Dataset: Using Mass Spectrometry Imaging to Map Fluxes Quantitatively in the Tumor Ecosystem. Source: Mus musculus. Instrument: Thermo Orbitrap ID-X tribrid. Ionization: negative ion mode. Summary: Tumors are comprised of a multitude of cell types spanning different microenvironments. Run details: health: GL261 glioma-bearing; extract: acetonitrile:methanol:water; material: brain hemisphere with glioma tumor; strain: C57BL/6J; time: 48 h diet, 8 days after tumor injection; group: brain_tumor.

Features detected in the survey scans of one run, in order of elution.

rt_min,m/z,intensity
6.85,155.002,2.3e3
6.85,154.062,2.3e3
6.85,138.980,2.2e3
6.85,122.025,2.1e3
6.85,135.045,2.0e3
6.85,119.035,2.0e3
6.88,428.027,1.3e4
6.88,145.014,1.2e4
6.88,131.082,8.3e3
6.88,90.028,7.3e3
6.88,258.039,4.0e3
6.88,399.010,3.5e3
6.88,121.029,3.1e3
6.88,363.034,2.4e3
6.88,247.082,2.0e3
6.91,429.059,4.0e3
6.91,133.025,2.9e3
6.94,131.083,1.9e4
6.94,154.996,1.1e4
6.94,133.009,7.9e3
6.94,85.030,7.9e3
6.94,580.049,5.6e3
6.94,133.021,4.9e3
6.94,67.342,4.8e3
6.94,133.052,4.5e3
6.94,100.986,4.2e3
6.94,132.975,4.1e3
6.94,558.043,4.0e3
6.94,132.556,2.3e3
6.94,171.041,2.1e3
6.94,133.051,2.0e3
6.94,133.003,1.9e3
6.97,174.088,3.3e4
6.97,101.024,2.1e4
6.97,232.940,9.0e3
6.97,278.529,7.8e3
6.97,303.013,6.1e3
6.97,149.047,2.0e3
6.97,313.045,2.0e3
7.00,193.035,1.9e4
7.00,628.058,1.2e4
7.00,92.022,4.7e3
7.00,239.035,4.6e3
7.00,259.023,3.3e3
7.00,93.019,3.3e3
7.00,99.926,2.8e3
7.00,146.018,2.8e3
7.00,144.975,2.4e3
7.00,133.028,1.9e3
7.00,96.009,1.7e3
7.00,494.050,1.7e3
7.03,67.342,2.7e4
7.03,116.929,1.4e4
7.03,85.030,1.3e4
7.03,95.980,1.2e4
7.03,88.041,1.1e4
7.03,303.036,9.8e3
7.03,243.028,8.5e3
7.03,104.043,8.1e3
7.03,273.039,5.8e3
7.03,334.126,4.6e3
7.03,118.918,4.6e3
7.03,161.009,4.3e3
7.03,67.454,3.7e3
7.03,704.050,3.6e3
7.03,270.813,3.4e3
7.03,111.020,2.9e3
7.03,117.929,2.1e3
7.03,563.068,2.1e3
7.03,295.068,1.6e3
7.06,445.017,2.6e4
7.06,613.143,9.9e3
7.06,140.917,3.0e3
7.06,267.074,2.7e3
7.06,488.057,1.9e3
7.09,239.115,2.3e4
7.09,158.925,1.6e4
7.09,98.974,1.1e4
7.09,334.880,1.0e4
7.12,512.826,1.2e4
7.12,194.942,6.7e3
7.12,122.907,6.2e3
7.12,78.963,4.5e3
7.12,294.928,4.3e3
7.12,118.951,3.6e3
7.12,198.918,3.2e3
7.12,414.844,3.2e3
7.12,105.019,3.0e3
7.15,390.902,1.8e4
7.15,531.923,1.1e4
7.15,219.978,1.0e4
7.15,156.946,9.3e3
7.15,335.966,8.6e3
7.15,610.803,8.4e3
7.15,414.848,7.2e3
7.15,130.998,7.1e3
7.15,512.819,7.0e3
7.15,629.900,6.0e3
7.15,531.916,5.5e3
7.15,197.895,5.0e3
7.15,672.932,4.6e3
7.15,488.874,3.8e3
7.15,314.906,3.0e3
7.15,178.940,2.9e3
7.15,574.965,2.8e3
7.15,97.974,2.2e3
7.15,586.857,1.9e3
7.15,770.922,1.6e3
7.18,427.023,1.3e4
7.18,78.957,1.1e4
7.18,621.980,9.5e3
7.18,390.899,9.4e3
7.18,433.945,8.2e3
7.18,672.943,5.5e3
7.18,665.022,4.9e3
7.18,78.962,4.5e3
7.18,281.032,4.4e3
7.18,78.963,3.9e3
7.18,610.794,3.5e3
7.18,488.880,3.0e3
7.18,78.942,2.3e3
7.18,96.963,2.2e3
7.18,78.976,2.2e3
7.18,412.880,2.1e3
7.21,346.057,2.1e4
7.21,621.971,6.8e3
7.21,78.976,4.7e3
7.21,290.968,4.5e3
7.21,78.941,4.3e3
7.21,78.966,2.3e3
7.21,78.966,2.1e3
7.21,194.938,2.1e3
7.25,523.996,2.5e4
7.25,163.025,1.1e4
7.25,426.005,6.4e3
7.25,420.023,5.3e3
7.25,555.868,2.9e3
7.28,174.957,1.8e4
7.28,322.046,1.5e4
7.28,161.044,5.8e3
7.28,653.845,2.2e3
7.31,174.947,1.5e4
7.31,229.012,1.4e4
7.31,334.881,1.4e4
7.31,230.991,1.0e4
7.31,326.990,5.1e3
7.31,215.020,2.5e3
7.31,256.910,2.0e3
7.34,275.022,3.0e4
7.34,71.014,1.7e4
7.34,112.052,1.7e4
7.34,87.009,1.3e4
7.34,116.928,1.3e4
7.34,135.029,8.1e3
7.34,274.026,7.1e3
7.34,314.905,5.4e3
7.34,197.895,5.1e3
7.34,412.884,4.4e3
7.34,133.021,4.2e3
7.34,198.918,3.8e3
7.34,308.993,3.8e3
7.34,74.991,3.3e3
7.34,178.884,3.2e3
7.34,238.977,3.1e3
7.34,133.006,2.9e3
7.34,194.900,2.9e3
7.34,72.993,2.8e3
7.34,133.024,2.6e3
7.34,132.977,2.5e3
7.34,133.051,2.5e3
7.34,394.846,2.5e3
7.34,325.078,2.3e3
7.34,133.001,1.6e3
7.37,115.003,2.5e4
7.37,156.946,2.2e4
7.37,320.068,2.1e4
7.37,93.001,1.5e4
7.37,75.009,1.0e4
7.37,193.035,9.5e3
7.37,216.929,8.7e3
7.37,96.960,7.7e3
7.37,560.140,6.6e3
7.37,285.019,6.3e3
7.37,156.936,5.0e3
7.37,141.019,4.2e3
7.37,203.067,4.2e3
7.37,99.009,3.9e3
7.37,314.907,3.8e3
7.37,272.934,3.2e3
7.37,297.956,3.1e3
7.37,97.030,3.0e3
7.37,398.956,3.0e3
7.37,357.947,3.0e3
7.37,259.971,2.9e3
7.37,113.024,2.7e3
7.37,129.019,2.6e3
7.37,362.997,2.5e3
7.37,139.004,2.0e3
7.37,308.058,1.9e3
7.40,259.019,2.1e4
7.40,359.120,2.0e4
7.40,357.000,1.6e4
7.40,225.062,1.4e4
7.40,239.077,1.1e4
7.40,125.024,9.4e3
7.40,314.880,8.5e3
7.40,300.979,8.5e3
7.40,223.046,8.1e3
7.40,201.038,6.9e3
7.40,100.986,5.0e3
7.40,320.076,4.9e3
7.40,435.120,4.9e3
7.40,366.109,3.8e3
7.40,479.081,3.8e3
7.40,283.030,3.7e3
7.40,80.975,3.3e3
7.40,217.989,2.9e3
7.40,99.020,2.7e3
7.40,175.946,2.5e3
7.40,305.032,2.3e3
7.40,318.990,2.2e3
7.40,255.913,2.2e3
7.40,235.914,2.2e3
7.40,173.009,2.1e3
7.40,342.058,2.1e3
7.40,168.990,2.1e3
7.40,111.009,1.7e3
7.43,234.914,1.6e4
7.43,299.015,1.1e4
7.43,560.142,1.1e4
7.43,149.009,1.0e4
7.43,252.924,1.0e4
7.43,278.982,9.1e3
7.43,146.046,8.5e3
7.43,337.000,8.2e3
7.43,261.038,6.7e3
7.43,236.988,6.3e3
7.43,395.065,6.2e3
7.43,314.966,5.2e3
7.43,124.007,4.4e3
7.43,361.007,4.2e3
7.43,130.087,3.8e3
7.43,355.010,3.4e3
7.43,274.873,3.2e3
7.43,378.981,3.0e3
7.43,396.992,2.5e3
7.43,416.966,2.4e3
7.43,221.012,2.2e3
7.43,144.975,2.1e3
7.43,457.121,1.8e3
7.43,235.992,1.8e3
7.46,166.054,1.0e4
7.46,92.022,7.0e3
7.46,161.009,6.8e3
7.46,104.043,6.5e3
7.46,132.030,6.1e3
7.46,75.962,5.9e3
7.46,99.926,5.6e3
7.46,122.907,4.7e3
7.46,157.123,4.6e3
7.46,118.918,4.2e3
7.46,152.986,3.8e3
7.46,154.947,3.7e3
7.46,145.062,3.5e3
7.46,90.028,2.8e3
7.46,387.118,2.7e3
7.46,263.039,2.0e3
7.46,123.902,1.9e3
7.46,356.861,1.8e3
7.46,565.013,1.6e3
7.49,174.041,2.8e4
7.49,253.057,2.7e4
7.49,205.035,1.6e4
7.49,83.025,4.9e3
7.49,74.025,3.6e3
7.49,77.970,3.5e3
7.49,91.040,2.5e3
7.49,116.035,2.2e3
7.52,189.052,2.3e4
7.52,242.052,8.7e3
7.52,168.991,8.2e3
7.52,172.958,7.1e3
7.52,119.035,4.6e3
7.52,207.011,3.0e3
7.52,467.035,2.1e3
7.52,93.009,1.9e3
7.52,97.041,1.8e3
7.52,196.927,1.5e3
7.55,76.969,1.6e4
7.55,629.136,6.4e3
7.55,312.891,4.1e3
7.55,78.967,2.4e3
7.55,295.067,2.3e3
7.55,87.045,1.6e3
7.58,134.047,2.1e4
7.58,179.019,1.3e4
7.58,330.901,3.6e3
7.58,180.952,2.6e3
7.58,246.968,2.5e3
7.58,367.010,2.4e3
7.58,162.982,2.2e3
7.58,124.040,2.2e3
7.58,374.957,2.0e3
7.58,360.993,1.9e3
7.58,207.051,1.6e3
7.58,93.035,1.6e3
7.62,93.001,3.0e4
7.62,241.012,2.6e4
7.62,319.043,1.8e4
7.62,172.958,1.7e4
7.62,231.135,1.5e4
7.62,191.020,1.4e4
7.62,283.264,1.3e4
7.62,306.077,9.9e3
7.62,266.088,7.7e3
7.62,535.038,7.5e3
7.62,100.986,7.0e3
7.62,276.980,6.9e3
7.62,319.037,6.8e3
7.62,75.962,6.3e3
7.62,243.042,6.0e3
7.62,278.975,3.7e3
7.62,131.035,3.6e3
7.62,685.008,3.5e3
7.62,274.141,3.3e3
7.62,175.025,3.3e3
7.62,89.023,2.7e3
7.62,196.929,2.5e3
7.62,105.936,2.5e3
7.62,114.934,1.9e3
7.62,115.911,1.9e3
7.62,232.990,1.9e3
7.62,160.949,1.8e3
7.62,303.991,1.7e3
7.62,165.040,1.7e3
7.62,173.957,1.7e3
7.62,155.002,1.6e3
7.65,126.905,1.3e4
7.65,587.030,1.2e4
7.65,149.045,8.1e3
7.65,96.960,6.7e3
7.65,117.019,6.4e3
7.65,83.025,6.2e3
7.65,157.123,6.1e3
7.65,147.030,5.5e3
7.65,180.521,4.3e3
7.65,154.965,3.1e3
7.65,105.019,2.8e3
7.65,129.056,1.9e3
7.65,192.911,1.9e3
7.65,84.009,1.8e3
7.65,101.061,1.7e3
7.65,102.020,1.6e3
7.65,110.025,1.6e3
7.68,282.020,1.5e4
7.68,99.926,8.1e3
7.68,91.040,3.8e3
7.68,99.020,3.6e3
7.68,148.040,3.5e3
7.68,685.006,3.0e3
7.68,87.003,2.6e3
7.68,282.522,2.6e3
7.68,115.040,2.5e3
7.68,341.109,2.1e3
7.68,143.916,2.0e3
7.68,481.050,1.9e3
7.68,180.023,1.8e3
7.68,136.962,1.7e3
7.71,156.946,2.1e4
7.71,180.522,1.8e4
7.71,191.020,1.5e4
7.71,425.081,9.1e3
7.71,482.010,7.1e3
7.71,289.116,6.0e3
7.71,132.030,4.9e3
7.71,145.014,4.4e3
7.71,519.995,4.2e3
7.71,121.029,3.6e3
7.71,130.998,2.8e3
7.71,116.035,2.4e3
7.71,170.992,2.2e3
7.71,233.030,2.1e3
7.71,143.108,1.9e3
7.71,199.170,1.7e3
7.71,170.997,1.6e3
7.74,460.028,1.5e4
7.74,725.110,1.3e4
7.74,440.028,1.1e4
7.74,175.036,8.8e3
7.74,154.062,7.6e3
7.74,747.092,5.3e3
7.74,150.011,4.2e3
7.74,282.085,4.0e3
7.74,92.025,3.6e3
7.74,538.016,2.8e3
7.74,259.013,2.6e3
7.74,93.009,2.6e3
7.74,90.513,2.1e3
7.78,209.030,1.2e4
7.78,256.237,5.6e3
